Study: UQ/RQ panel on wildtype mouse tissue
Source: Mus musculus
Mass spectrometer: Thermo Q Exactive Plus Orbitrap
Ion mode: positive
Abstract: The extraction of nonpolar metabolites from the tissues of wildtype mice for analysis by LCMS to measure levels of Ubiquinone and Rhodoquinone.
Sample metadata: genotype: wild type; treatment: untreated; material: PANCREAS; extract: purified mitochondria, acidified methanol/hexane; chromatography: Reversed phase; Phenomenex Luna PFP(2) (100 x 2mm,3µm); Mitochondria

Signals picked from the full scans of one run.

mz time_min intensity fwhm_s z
630.551 3.87 8.5e4 67 -
802.531 3.92 1.1e5 6 -
788.617 3.94 1.4e7 10 1
762.604 3.94 6.8e6 10 1
810.598 3.94 4.2e6 8 1
760.585 3.94 4.1e6 9 1
786.600 3.94 2.7e6 10 1
784.584 3.94 1.9e6 8 1
734.570 3.94 1.9e6 10 1
790.635 3.94 1.9e6 8 -
758.570 3.94 1.8e6 9 1
782.568 3.94 1.7e6 9 1
900.741 3.94 1.6e6 11 1
780.554 3.94 1.5e6 8 1
806.568 3.94 1.2e6 11 1
816.650 3.94 7.9e5 10 1
808.580 3.94 7.4e5 8 1
756.554 3.94 6.0e5 8 1
814.641 3.94 5.9e5 10 1
791.619 3.94 3.3e5 2 -
832.581 3.94 3.2e5 8 1
834.604 3.94 2.6e5 10 1
922.721 3.94 2.3e5 4 1
839.631 3.94 1.7e5 7 -
828.545 3.94 1.6e5 7 1
804.544 3.94 1.6e5 8 1
747.608 3.94 1.5e5 10 -
826.568 3.94 1.3e5 8 1
720.599 3.94 1.2e5 7 1
884.745 3.94 1.0e5 11 -
788.920 3.94 8.9e4 7 1
926.757 3.95 5.1e5 10 1
794.570 3.95 3.0e5 18 -
748.627 3.95 2.4e5 9 1
875.732 3.95 1.7e5 12 1
866.672 3.95 1.4e5 11 1
813.674 3.95 1.2e5 12 -
952.772 3.95 1.2e5 12 1
732.554 3.95 1.2e5 18 -
914.763 3.95 9.1e4 9 1
774.618 3.96 1.3e5 8 -
842.659 3.96 1.1e5 10 -
702.544 3.97 2.9e5 20 1
770.569 3.98 1.5e6 18 -
838.553 3.98 4.9e5 10 1
752.559 3.99 1.0e6 95 1
729.561 3.99 1.4e5 17 -
795.573 3.99 1.4e5 16 -
886.755 3.99 9.3e4 11 -
874.727 4.01 3.2e5 12 -
771.573 4.02 7.1e5 18 1
728.560 4.02 3.0e5 16 -
778.571 4.02 1.7e5 17 1
796.582 4.03 1.3e5 16 1
730.570 4.03 1.1e5 22 -
812.518 4.05 3.1e5 7 -
720.481 4.05 9.5e4 6 1
738.507 4.06 9.2e5 7 1
746.520 4.07 3.8e5 6 -
747.505 4.07 2.0e5 4 -
628.196 4.09 1.2e6 2 1
642.517 4.09 8.5e4 6 -
714.510 4.10 1.4e5 7 1
722.508 4.10 1.2e5 18 -
678.480 4.10 1.2e5 25 -
634.454 4.11 1.2e5 15 -
906.546 4.12 8.6e4 9 1
648.389 4.13 6.5e5 2 1
676.418 4.13 2.1e5 4 -
631.362 4.13 1.8e5 2 -
716.546 4.13 1.1e5 20 1
688.510 4.13 1.0e5 16 1
672.523 4.16 1.4e5 17 1
610.620 4.16 8.7e4 15 1
627.473 4.17 2.2e5 2 -
628.498 4.17 1.9e5 9 -
649.476 4.17 1.2e5 3 -
642.510 4.17 1.1e5 15 -
856.516 4.17 1.0e5 10 1
686.535 4.17 9.6e4 12 -
700.551 4.17 8.4e4 20 -
934.568 4.18 1.4e5 6 -
648.482 4.22 9.8e4 13 2
810.599 4.23 8.5e4 7 -
702.215 4.24 1.8e6 2 1
632.395 4.24 1.8e6 2 1
615.370 4.24 1.3e6 2 1
660.422 4.24 4.8e5 3 -
677.506 4.24 1.1e5 10 2
935.570 4.24 8.8e4 6 -
607.391 4.25 6.3e5 2 1
680.477 4.25 1.5e5 15 1
764.560 4.25 1.2e5 9 2
706.522 4.25 1.2e5 13 2
735.551 4.25 1.2e5 9 2
603.966 4.25 1.1e5 14 2
690.527 4.26 3.0e5 10 2
662.008 4.26 2.0e5 11 1
632.987 4.26 1.8e5 12 -
962.632 4.27 2.0e5 4 1
603.456 4.27 1.7e5 13 1
661.508 4.30 2.7e5 10 1
685.394 4.30 2.4e5 32 -
632.485 4.30 2.2e5 12 1
682.457 4.32 4.8e5 4 -
778.600 4.32 2.0e5 3 -
620.436 4.32 1.8e5 23 -
619.412 4.33 4.7e5 2 -
647.421 4.33 3.1e5 2 -
748.568 4.33 2.9e5 9 2
677.484 4.33 1.2e5 4 -
655.503 4.33 1.1e5 3 -
656.512 4.33 1.1e5 6 1
695.444 4.34 6.9e5 3 -
712.469 4.34 6.6e5 2 -
719.548 4.34 3.0e5 9 2
740.497 4.34 3.0e5 2 -
629.496 4.34 1.7e5 2 1
651.471 4.34 1.4e5 3 -
720.549 4.36 1.6e5 9 -
749.571 4.36 1.4e5 9 -
679.450 4.37 6.3e6 2 1
696.474 4.37 2.4e6 3 1
724.506 4.37 1.5e6 2 1
776.233 4.37 1.4e6 2 1
701.429 4.37 6.6e5 2 1
777.589 4.37 2.9e5 7 2
806.608 4.37 2.1e5 7 2
717.412 4.37 1.4e5 3 -
713.460 4.37 1.0e5 4 -
641.367 4.39 2.8e5 58 1
612.611 4.39 2.4e5 20 -
835.630 4.39 1.6e5 7 2
864.651 4.39 1.2e5 8 2
686.399 4.39 8.9e4 22 1
711.430 4.40 1.0e5 2 -
665.463 4.44 8.7e4 9 -
647.424 4.45 3.0e6 2 1
726.484 4.45 4.8e5 2 -
623.386 4.45 2.5e5 2 1
649.405 4.46 1.7e6 3 1
694.460 4.46 4.9e5 3 1
722.497 4.46 1.5e5 3 -
739.493 4.46 1.0e5 4 -
741.550 4.47 2.9e5 3 -
616.569 4.47 1.3e5 3 -
666.429 4.48 2.5e5 4 1
680.477 4.49 1.5e5 6 -
636.566 4.49 8.9e4 8 1
850.252 4.50 6.2e5 2 1
958.587 4.50 1.8e5 2 -
625.583 4.50 1.4e5 4 -
680.608 4.50 9.1e4 7 1
846.661 4.51 4.4e5 2 1
888.638 4.51 4.3e5 4 1
632.528 4.51 2.9e5 2 1
672.541 4.51 2.5e5 6 1
639.384 4.51 2.4e5 2 -
710.569 4.51 2.4e5 3 1
730.558 4.51 1.4e5 6 1
851.603 4.51 1.2e5 4 1
798.653 4.51 1.2e5 6 1
712.585 4.51 1.1e5 7 -
658.540 4.52 3.9e6 3 1
684.557 4.52 2.3e6 3 1
689.509 4.52 6.4e5 3 1
832.663 4.52 5.7e5 5 1
806.661 4.52 5.2e5 4 -
807.674 4.52 2.5e5 5 -
776.569 4.52 2.0e5 2 1
712.470 4.52 1.7e5 3 1
817.639 4.52 1.5e5 5 -
766.529 4.52 1.4e5 3 -
677.497 4.52 1.3e5 4 -
794.558 4.52 1.1e5 3 -
695.443 4.52 1.0e5 4 -
773.609 4.52 9.5e4 9 -
788.622 4.53 2.2e6 3 1
679.528 4.53 2.0e6 2 -
617.515 4.53 1.4e6 2 1
762.602 4.53 1.0e6 3 1
667.529 4.53 9.4e5 2 -
784.681 4.53 8.1e5 4 1
810.703 4.53 6.9e5 3 -
760.585 4.53 5.8e5 4 1
900.746 4.53 5.1e5 3 1
744.561 4.53 5.0e5 4 1
657.528 4.53 4.7e5 3 -
768.538 4.53 4.3e5 2 1
738.499 4.53 4.3e5 4 -
766.660 4.53 3.9e5 4 -
639.507 4.53 3.9e5 4 -
770.567 4.53 3.5e5 2 1
792.683 4.53 3.3e5 3 -
740.499 4.53 3.3e5 2 -
835.583 4.53 3.0e5 4 -
782.553 4.53 2.6e5 3 1
752.551 4.53 2.2e5 2 -
601.528 4.53 2.2e5 2 1
734.566 4.53 2.2e5 4 -
